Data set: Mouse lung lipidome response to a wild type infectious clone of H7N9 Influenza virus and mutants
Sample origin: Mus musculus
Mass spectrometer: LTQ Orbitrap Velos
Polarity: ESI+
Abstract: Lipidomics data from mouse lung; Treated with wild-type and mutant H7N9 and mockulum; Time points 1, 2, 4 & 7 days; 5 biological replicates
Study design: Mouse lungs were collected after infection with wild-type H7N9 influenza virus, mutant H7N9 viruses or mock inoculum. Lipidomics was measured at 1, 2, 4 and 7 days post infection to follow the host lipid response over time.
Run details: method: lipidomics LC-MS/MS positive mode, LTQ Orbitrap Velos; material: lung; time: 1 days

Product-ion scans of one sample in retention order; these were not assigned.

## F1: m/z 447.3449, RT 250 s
99.1328 17
141.0879 77
149.0563 16
166.9811 3
252.2650 3
284.1817 5
287.2888 5
289.1895 100
307.1489 56
313.0570 4
325.1968 8
334.2119 9
358.3631 4
366.2722 11
373.2459 5
383.0538 5
384.2656 8
386.1255 5
389.0697 5
393.4444 5
402.3119 16
411.3393 18
415.3317 11
428.8088 12
429.4994 42
431.1983 90
432.1258 3
438.8597 3

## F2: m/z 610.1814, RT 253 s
104.1065 5
105.1099 1
149.0441 16
167.0546 3
184.0723 19
185.0763 4
186.0782 1
221.0833 28
225.0421 2
239.0939 12
266.9977 4
268.9786 1
281.0501 15
285.0083 32
299.0605 19
339.0366 1
344.9756 4
355.0682 100
400.9828 13
415.0347 10
418.9925 6
425.3242 7
489.0564 1

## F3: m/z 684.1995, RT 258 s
124.0327 2
149.0442 29
210.8944 3
221.0831 37
225.0419 28
227.0202 3
239.0935 18
257.1062 3
280.7648 2
281.0496 13
285.0078 26
299.0603 21
341.0162 71
346.9855 3
355.0682 62
359.0267 100
400.9825 11
429.0869 35
474.9989 5
505.5291 3
542.2160 2
558.8082 2
595.0079 2
661.4045 3

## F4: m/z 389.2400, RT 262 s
116.0887 1
128.0015 1
130.0281 2
185.1064 7
187.1736 1
199.0656 22
211.0560 3
239.2572 1
243.0512 11
245.1350 2
268.1416 1
274.2569 2
288.1375 100
289.0473 2
300.2166 2
314.1833 8
325.2681 1
326.1924 1
343.3336 1
344.2218 4
346.2997 2
353.2170 2
357.2514 10
371.2348 4

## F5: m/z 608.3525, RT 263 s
184.0762 17
258.1180 2
396.2840 1
418.2766 1
423.3595 1
436.2610 54
458.2932 8
464.2904 2
465.3891 1
472.3771 2
490.3084 50
491.2094 1
503.1864 1
527.4720 1
540.4686 21
541.5037 1
558.3986 63
572.4635 8
576.3768 26
590.4440 100
591.4369 6

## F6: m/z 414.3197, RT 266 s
133.1297 2
155.1615 10
161.0424 2
169.0794 3
183.1255 2
195.2127 4
211.0382 2
219.1241 8
249.1783 6
251.1011 5
256.3126 3
269.2995 5
270.2455 4
295.3476 2
301.2875 17
302.2063 2
315.3445 12
319.2236 14
333.2525 41
334.3254 2
337.3322 2
351.2447 60
369.2347 22
370.2527 2
382.1845 2
396.2803 100
397.3456 15
406.1381 2

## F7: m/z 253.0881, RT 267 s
109.0098 2
135.0743 2
137.1152 4
143.0810 2
149.0389 2
151.1283 4
155.0800 2
165.0566 4
169.0473 3
169.8000 2
173.1226 2
175.0891 4
176.9966 2
183.1580 1
191.1834 2
193.1532 7
195.1140 24
197.1141 4
207.1678 5
208.1185 2
209.0974 5
210.9890 10
215.1769 3
217.2046 20
225.1069 5
235.1328 100
236.1895 4
240.2572 3

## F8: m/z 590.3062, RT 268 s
184.1078 9
380.1133 2
381.2748 2
399.4048 3
402.2798 10
420.3086 3
431.3974 4
442.3134 16
449.3688 4
450.1946 1
460.3102 6
474.2824 4
482.3777 7
490.4276 3
503.3601 2
509.3805 1
514.3776 5
522.3955 15
527.3312 4
528.3829 2
530.1860 2
540.4201 25
545.5336 2
552.5666 3
554.3868 8
558.3558 6
572.3629 100
573.4659 12

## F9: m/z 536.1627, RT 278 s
147.0647 4
149.0441 56
167.0546 13
184.0726 2
221.0830 13
223.0621 10
225.0419 4
239.0932 6
281.0499 77
297.0823 1
299.0605 100
326.9638 6
341.0164 9
344.9749 23
355.0682 3
359.0273 16
415.0346 44
503.1071 2

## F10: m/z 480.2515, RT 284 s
92.0250 1
111.0541 1
157.8604 1
168.1122 7
170.1280 2
181.0673 1
232.1293 1
258.1847 5
289.0996 2
297.1951 5
315.1508 2
328.1578 4
329.1657 6
330.2544 1
345.1614 100
361.1567 6
387.2188 1
389.1511 7
404.2338 16
405.2427 6
406.2500 21
436.2605 60
449.4250 1

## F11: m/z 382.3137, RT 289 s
85.0376 4
103.0329 73
137.1219 8
161.1502 13
173.0899 4
175.0661 38
215.2567 4
221.2186 6
232.1869 5
244.9758 4
249.2074 5
250.2810 12
267.2788 9
280.1635 5
301.2955 24
305.2285 11
309.1125 4
316.1683 4
319.2749 37
332.2002 6
337.2000 46
338.1695 8
340.0916 11
346.3063 7
347.3440 8
350.2255 5
364.2909 100
365.3459 30

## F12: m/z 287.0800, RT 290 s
69.0637 2
99.1373 2
109.0877 2
113.1148 2
144.9099 4
159.1452 2
175.1049 3
176.9986 100
191.2094 2
205.1884 6
213.2238 2
214.2037 3
223.1172 3
224.9694 4
226.1344 3
227.0436 8
233.1902 3
242.2173 9
243.2267 2
244.1123 3
245.2226 3
246.1102 4
251.2668 3
254.2168 3
255.1317 2
256.2292 2
269.2014 31
270.2983 18

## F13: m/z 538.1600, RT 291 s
149.0441 96
150.0433 10
151.0406 28
167.0548 18
169.0515 8
221.0842 13
223.0644 8
239.0928 7
281.0496 65
282.0507 22
282.2775 14
283.0470 73
299.0605 85
299.3030 6
300.0606 33
301.0570 100
328.9611 9
343.0151 13
344.9746 12
345.9739 7
346.9733 34
359.0271 7
361.0240 21
410.9460 6
415.0367 7
416.0350 14
417.0327 95
517.9393 6

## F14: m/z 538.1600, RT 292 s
281.1203 12
282.1712 6
283.1158 7
299.3016 2
417.1328 1
433.1752 1
440.4714 2
495.1344 1
503.8386 1
505.1400 37
506.2124 3
519.5941 2
521.1091 100

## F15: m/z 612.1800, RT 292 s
104.1067 25
119.0241 4
149.0442 19
151.0411 4
184.0724 54
221.0832 28
222.0848 7
223.0806 10
239.0950 15
240.0955 5
256.9948 4
272.8877 4
281.0502 15
282.0504 4
283.0464 9
285.0087 22
286.0070 8
287.0055 19
299.0604 19
300.0621 10
301.0581 13
355.0685 58
356.0685 36
357.0660 100
373.1749 5
402.9806 16
417.0345 11
420.9957 8

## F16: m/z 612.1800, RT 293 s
184.0588 3
221.0281 5
267.0837 4
269.0129 5
283.0910 7
355.1438 63
356.1231 46
357.1008 100
357.9081 4
373.1955 6
425.3038 4
426.3764 3
427.4889 6
440.4277 6
472.3471 3
491.2863 4
494.3994 3
543.3501 4
549.3224 3
551.9092 5
558.4165 5
562.4614 13
567.5281 6
576.2224 11
579.2352 12
580.5068 4
594.3850 30
595.0455 6

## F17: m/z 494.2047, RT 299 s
113.0595 8
121.9184 7
123.0633 7
135.9037 6
222.8767 8
337.0235 12
354.2835 8
393.0842 100
396.9080 9
415.3469 8
426.0211 7
449.1487 8

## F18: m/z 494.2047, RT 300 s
119.1054 2
123.1564 2
137.0978 3
243.1022 2
261.1339 2
342.0710 3
356.2981 3
364.3197 2
381.2872 4
393.1959 3
394.2737 3
402.4112 2
413.3220 6
418.4527 5
423.3058 5
431.3009 23
434.1241 3
436.3133 3
448.1798 5
449.1507 100
449.9366 8
451.2142 2
458.2094 3
459.3940 2
463.2460 2
476.2550 29
477.3223 6
484.8896 8

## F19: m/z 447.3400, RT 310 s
141.1202 73
149.0662 8
166.9733 6
253.1408 3
289.1782 100
307.2147 54
311.3440 3
313.1933 3
341.3694 4
342.3175 3
343.0307 7
346.3637 3
349.2336 3
352.1851 3
369.4416 4
375.1976 3
384.3141 6
387.0930 4
389.2074 11
390.1535 2
401.3568 6
402.2036 17
403.1487 3
415.3741 3
429.2562 22
430.3103 17
431.1533 91
432.2409 2

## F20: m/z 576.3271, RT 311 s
184.0884 11
435.2893 2
436.2719 12
476.2554 16
495.2310 1
513.1719 2
531.5383 2
540.3826 4
558.3318 100
559.2570 5

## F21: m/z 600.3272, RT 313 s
184.0028 11
422.3093 2
439.4250 1
462.3292 3
479.2247 1
484.3819 2
495.7123 1
502.4374 19
519.4012 1
524.4995 1
537.4641 6
541.3113 1
542.3223 18
543.3976 1
557.5338 1
564.3857 5
565.4453 2
582.3616 100
583.3694 4
591.3923 1

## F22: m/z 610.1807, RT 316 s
104.1065 7
149.0442 16
167.0542 2
184.0723 19
221.0831 27
225.0424 3
239.0935 13
266.9976 5
268.9765 1
281.0500 15
285.0082 30
299.0602 20
341.0164 1
344.9735 3
355.0681 100
400.9829 10
415.0347 10
418.9939 7
425.3235 10
489.0509 1

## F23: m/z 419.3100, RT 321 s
127.1201 41
149.0166 18
167.0617 3
247.2770 2
261.1696 3
265.2532 6
272.2198 2
273.0306 2
275.1137 100
293.2014 40
294.1076 3
297.8581 3
299.1960 4
314.9764 4
320.3129 2
322.2169 2
338.2049 3
356.2906 13
358.8206 2
362.4382 3
373.3582 7
374.2751 9
375.1606 3
377.6875 3
384.3138 3
387.3569 5
401.3835 27
402.2339 9

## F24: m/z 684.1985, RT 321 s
111.9207 3
142.9096 3
149.0442 30
167.0549 7
184.0724 3
221.0833 34
223.0620 4
225.0418 32
239.0941 17
266.9971 4
281.0489 16
285.0082 24
299.0612 17
312.0807 3
341.0165 67
349.2525 2
355.0685 67
359.0270 100
400.9859 8
418.9965 9
429.0867 23
473.1346 3
475.0048 5

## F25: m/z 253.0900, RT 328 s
97.1114 3
115.1097 2
123.1178 2
127.1032 2
135.1710 2
137.1412 3
141.0566 6
151.0872 6
163.1742 3
165.1352 2
166.0156 3
168.0294 1
169.0840 1
175.0523 2
177.1362 3
179.1203 4
193.0625 9
195.0119 29
197.1475 14
207.2099 17
209.1064 5
210.1350 2
211.2049 8
212.0016 1
217.1945 22
221.1282 4
235.1494 100
236.1454 5

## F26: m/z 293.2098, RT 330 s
101.0796 9
110.9969 4
124.1609 4
137.0598 4
153.1073 3
159.0397 6
165.2041 6
179.0831 8
201.2139 3
205.2423 3
217.1618 4
221.0747 4
222.1350 5
223.0927 3
233.0553 7
235.1280 4
236.2566 6
237.1266 8
239.1958 4
247.2128 6
248.1677 4
251.1942 10
251.9711 3
257.1511 14
261.1398 7
275.2275 100
276.1538 7
279.6915 3

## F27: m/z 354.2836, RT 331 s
103.0666 100
175.0757 89
266.9942 4
280.2714 2
291.2682 4
294.2952 1
295.3089 1
296.1940 1
301.2348 6
308.2997 2
309.2544 8
312.9051 1
318.2711 2
319.1876 7
336.3954 15
337.2871 43
339.1621 1

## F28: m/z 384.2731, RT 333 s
85.0568 20
103.1269 19
107.0605 6
109.1334 5
121.0781 13
135.0999 6
137.1315 4
144.1687 7
145.1450 14
163.1281 100
175.0673 28
177.1551 12
181.1790 17
187.1549 19
205.1586 30
209.0874 4
223.2047 22
303.2650 4
307.3052 18
321.2643 13
325.3177 26
326.0934 4
337.0811 14
339.2255 32
348.2471 4
352.4265 7
366.2009 25
367.2358 10

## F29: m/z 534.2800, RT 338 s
99.0443 4
100.1120 4
173.0786 4
184.0717 14
263.8998 12
275.9013 9
277.2571 4
288.9077 63
300.9075 29
301.2120 7
301.9097 8
304.9037 18
305.9118 9
306.9182 27
317.9109 12
318.9181 12
322.9132 21
334.7097 4
347.9205 39
375.2520 12
397.1098 5
415.8555 20
416.8576 7
433.8676 11
474.8683 100
475.8709 26
492.8776 34
493.8781 5

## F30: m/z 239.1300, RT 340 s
59.0623 2
81.1144 2
89.0915 3
95.1185 4
99.0892 2
112.9870 2
117.0470 7
123.0608 11
133.0051 20
137.0308 8
139.1486 5
147.1320 4
163.0151 100
165.1023 5
169.0954 3
177.1072 9
179.1012 9
181.1321 8
183.0817 9
193.2356 10
195.1780 3
196.0760 5
197.0816 10
203.1273 24
207.0771 5
211.1687 4
221.0947 100
222.0461 12

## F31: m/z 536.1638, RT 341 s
100.1117 1
147.0650 3
149.0442 54
167.0547 12
184.0711 1
221.0834 12
223.0626 9
225.0418 4
239.0942 5
281.0500 75
283.0281 1
299.0605 100
326.9641 7
341.0168 10
344.9749 21
355.0677 2
359.0273 13
415.0349 45
417.8537 1
476.8700 3
503.1103 2

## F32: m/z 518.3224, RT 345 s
183.9946 37
184.9475 1
233.1135 1
276.8627 2
331.2200 2
355.4098 1
377.2268 3
379.0094 2
385.3753 1
388.2982 2
401.2296 1
403.3649 2
419.4015 2
421.3380 2
430.3441 2
447.3022 1
454.3709 2
455.3101 8
459.2196 3
460.3320 2
472.4590 2
473.3989 8
475.4030 2
477.1573 1
482.1694 2
500.3711 100
501.3606 15
509.5982 6

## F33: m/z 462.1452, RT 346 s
112.9807 2
123.0480 2
171.1356 2
197.1128 1
239.2224 1
273.0667 2
281.2142 2
303.1992 1
332.3488 2
341.1538 1
345.2816 2
363.4147 3
367.7989 1
374.0536 1
381.3059 4
388.3360 2
399.2141 13
402.2341 2
404.2860 1
416.0001 2
417.2492 9
418.1152 2
420.9017 2
424.1220 1
429.2500 2
444.1061 17
445.1314 100
446.0857 2

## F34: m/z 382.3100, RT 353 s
110.1390 4
134.0166 3
175.1295 71
203.0693 4
219.2033 4
222.1681 5
239.2733 7
264.2092 8
273.2474 6
297.9713 4
299.2350 3
301.2691 17
305.7354 3
319.3075 27
322.1182 9
323.3121 52
324.1084 6
337.2602 100
339.1028 8
340.3322 5
341.1194 4
346.4061 12
347.2531 19
350.3135 11
360.3851 5
364.2951 96
365.3209 24
372.9337 4

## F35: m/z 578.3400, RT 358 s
152.9456 1
183.9938 14
265.2168 3
297.2367 1
373.1254 2
397.3005 2
398.2335 16
420.2236 2
423.1714 2
437.2177 5
438.2114 48
446.2858 2
460.2808 3
478.3228 34
479.2245 2
487.4539 2
503.3452 2
515.4472 2
516.4565 2
517.2117 6
518.2669 2
519.4039 2
520.2808 6
533.6879 3
542.3235 8
543.3660 2
560.3142 100
561.2474 9

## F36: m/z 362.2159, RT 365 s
99.1056 24
113.0771 2
125.1671 2
149.0182 11
156.9810 2
169.0447 2
177.0400 2
195.1229 4
199.0655 2
205.1442 2
232.1601 5
233.1320 2
237.2115 2
247.1338 100
261.1080 3
265.1743 17
272.9853 2
300.1736 4
303.1628 7
305.1578 4
317.2499 3
318.1355 7
327.3248 2
331.1861 4
335.1765 2
341.2280 2
345.1878 40
346.1895 7

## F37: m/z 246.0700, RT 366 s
158.0215 7
186.0528 14
201.0159 9
203.0315 100
246.0737 60

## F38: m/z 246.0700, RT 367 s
135.1113 1
183.1656 2
185.1747 2
186.2025 4
201.0443 1
203.0490 100
204.1096 2
213.8809 3
218.1629 1
228.2493 10
229.2011 10

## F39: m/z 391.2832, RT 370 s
113.0972 30
148.9348 98
167.0145 21
247.0555 1
261.0674 27
275.3081 1
279.1691 100
280.2446 2
281.1238 1
331.2098 3
334.2468 1
346.2856 2
347.2138 2
355.2844 1
373.2982 8
374.2390 5

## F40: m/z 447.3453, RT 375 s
140.9993 49
149.0075 8
202.2582 2
273.1623 3
282.3099 3
289.1303 53
299.2046 3
307.2289 26
342.3627 2
343.1389 2
361.8872 2
365.1689 2
366.2613 3
369.1723 4
373.3149 3
381.3863 2
384.1419 5
387.2157 4
388.2350 3
389.3822 3
402.3896 7
412.4284 3
415.2960 6
416.3249 2
419.0865 2
429.3099 20
430.4937 8
431.1311 100

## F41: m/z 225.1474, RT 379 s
105.0840 3
107.0409 3
109.0394 4
111.1273 5
115.1297 3
123.0951 5
125.1119 4
127.1260 2
133.0961 2
140.9999 4
149.1465 4
151.0563 16
153.1130 5
161.1289 5
165.1469 8
167.1618 3
169.1675 3
177.0076 3
179.1085 20
180.0867 3
183.0578 6
184.0327 4
189.2263 18
193.1099 6
197.0854 9
207.1210 100
208.0940 5
208.9753 2

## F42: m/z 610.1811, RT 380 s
113.0596 2
149.0442 16
159.0646 2
167.0548 4
184.0726 2
221.0832 25
225.0416 2
239.0936 14
266.9977 4
281.0499 14
285.0083 29
299.0603 19
339.0351 1
344.9754 4
355.0682 100
373.0788 1
400.9834 10
415.0350 9
418.9917 6
425.3244 9
489.0494 2

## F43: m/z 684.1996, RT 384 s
149.0440 33
167.0549 5
173.2099 3
176.0859 3
221.0832 42
223.0613 6
225.0415 27
227.9570 3
239.0940 18
273.7244 3
281.0505 13
285.0080 23
299.0603 17
312.3867 3
324.9861 3
341.0162 67
355.0680 65
359.0267 100
365.2480 3
400.9851 12
418.9952 6
429.0873 38
455.1484 3
475.0039 9
593.3757 3
641.1191 3
660.6831 3
678.1052 3

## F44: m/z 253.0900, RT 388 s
135.1769 4
137.1575 3
139.0402 4
141.1100 5
147.1803 7
151.1694 4
152.9933 3
175.1141 4
176.9826 3
179.0625 10
181.0716 3
182.0060 4
183.0328 6
189.2029 4
193.1091 10
194.9595 59
197.1345 9
207.2037 18
209.0765 9
210.1056 7
211.0319 43
217.1162 32
221.1914 4
223.1822 3
225.1739 9
234.2180 4
235.1480 100
236.1676 5

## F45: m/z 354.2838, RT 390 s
103.0607 100
119.1511 2
140.1677 2
175.0674 75
236.1550 2
255.2212 1
265.1475 1
291.0580 3
294.2239 1
301.2017 4
309.2937 9
312.2390 2
318.1879 2
319.2817 4
322.3168 1
336.2770 17
337.2708 37

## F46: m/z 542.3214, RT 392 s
125.0546 1
139.1042 2
184.0326 51
195.0310 1
267.2915 1
291.1945 1
400.3504 2
401.3900 8
402.2131 2
419.4204 2
430.1540 1
449.5244 1
461.4097 3
466.4178 2
479.4020 11
481.3737 2
482.3414 2
484.3111 2
497.2866 10
506.0556 1
507.3779 6
509.2884 2
510.3945 1
516.3295 2
523.4836 2
524.3749 100
525.3976 19
526.2051 1

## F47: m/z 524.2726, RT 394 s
129.0827 2
184.0761 1
198.1749 2
215.8387 2
225.1783 2
267.2215 10
291.2413 10
309.1956 19
339.2851 22
352.3741 6
365.1713 2
370.3667 2
371.4330 2
383.3075 100
384.2045 5
401.3295 2
419.3608 2
426.2846 2
453.6850 2
461.4454 3
463.2700 15
466.3262 1
479.2960 19
481.2594 14
492.4714 1
505.4385 6
506.3605 63
507.4044 8

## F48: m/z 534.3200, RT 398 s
104.1066 57
184.0723 100
258.1088 2
288.9067 1
304.9031 1
322.9142 2
347.9209 3
351.2508 1
415.8554 1
474.8688 10
475.8683 2
492.8789 5
516.3054 9
534.3159 54

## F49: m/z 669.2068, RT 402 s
283.3420 11
341.1394 12
483.4999 38
484.4367 100
489.3479 12
494.5049 10
537.6847 11
545.4500 13
549.9991 14
551.4583 12
563.3783 12
571.6483 35
574.2299 14
579.5778 12
581.5492 23
582.5256 23
587.2278 13
593.3754 15
605.8005 30
606.6652 11
609.1354 32
611.5920 17
613.3611 30
624.5846 12
633.5998 12
637.3186 33
650.8511 11
651.6222 40

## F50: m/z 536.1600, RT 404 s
104.1067 16
105.1100 4
147.0646 2
149.0442 45
167.0547 9
184.0724 32
185.0759 8
186.0765 2
221.0834 11
223.0623 10
225.0403 2
239.0942 5
281.0500 72
283.0291 1
297.0820 2
299.0605 100
326.9633 3
341.0164 11
344.9751 13
355.0647 2
359.0272 14
415.0349 59
476.8699 2
503.1049 11
517.3080 2
518.3177 2

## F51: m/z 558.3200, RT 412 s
184.0173 33
215.9018 1
293.2619 1
311.9527 1
326.1736 1
349.0452 2
359.3068 1
368.2955 1
417.4363 3
428.3559 1
453.4327 1
463.1294 1
476.6540 1
477.3931 2
495.3607 7
498.0885 1
499.2809 8
500.8597 1
507.2857 1
512.7531 2
513.4625 4
514.5549 4
515.9725 1
522.3519 6
523.3036 4
540.3270 100
541.3928 43
542.2219 1
